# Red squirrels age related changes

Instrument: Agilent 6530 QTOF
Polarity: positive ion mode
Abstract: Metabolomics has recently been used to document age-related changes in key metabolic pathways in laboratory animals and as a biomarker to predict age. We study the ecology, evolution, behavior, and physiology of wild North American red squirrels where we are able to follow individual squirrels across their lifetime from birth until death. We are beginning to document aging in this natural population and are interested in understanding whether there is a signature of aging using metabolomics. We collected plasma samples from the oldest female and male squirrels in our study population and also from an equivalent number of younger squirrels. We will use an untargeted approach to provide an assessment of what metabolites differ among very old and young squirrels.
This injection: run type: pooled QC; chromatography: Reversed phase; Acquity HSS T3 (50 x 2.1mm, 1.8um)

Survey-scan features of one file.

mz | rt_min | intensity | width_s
147.951 | 29.13 | 2.4e3 | 2
885.728 | 29.16 | 2.3e3 | 10
894.700 | 29.17 | 4.0e3 | 14
895.719 | 29.18 | 3.7e3 | 13
671.563 | 29.18 | 3.4e3 | 10
921.754 | 29.21 | 6.3e3 | 23
922.757 | 29.23 | 3.9e3 | 24
185.114 | 29.23 | 2.5e3 | 5
660.628 | 29.26 | 2.7e3 | 9
871.717 | 29.27 | 2.6e3 | 4
685.542 | 29.29 | 3.6e3 | 21
185.111 | 29.29 | 2.7e3 | 4
870.703 | 29.33 | 5.4e3 | 11
454.824 | 29.34 | 2.4e3 | 14
892.685 | 29.35 | 2.9e3 | 16
871.708 | 29.36 | 4.0e3 | 12
305.020 | 29.36 | 2.5e3 | 4
139.983 | 29.38 | 2.4e3 | 7
935.735 | 29.40 | 2.7e3 | 12
629.550 | 29.41 | 2.7e3 | 8
305.015 | 29.41 | 2.5e3 | 6
870.710 | 29.43 | 3.5e3 | 6
647.472 | 29.45 | 4.6e3 | 8
305.018 | 29.48 | 2.6e3 | 23
147.954 | 29.48 | 2.4e3 | 31
344.799 | 29.56 | 2.3e3 | 12
632.636 | 29.57 | 5.3e3 | 10
650.646 | 29.59 | 9.4e3 | 10
633.638 | 29.60 | 2.7e3 | 10
139.981 | 29.83 | 2.3e3 | 28
305.020 | 29.89 | 2.8e3 | 9
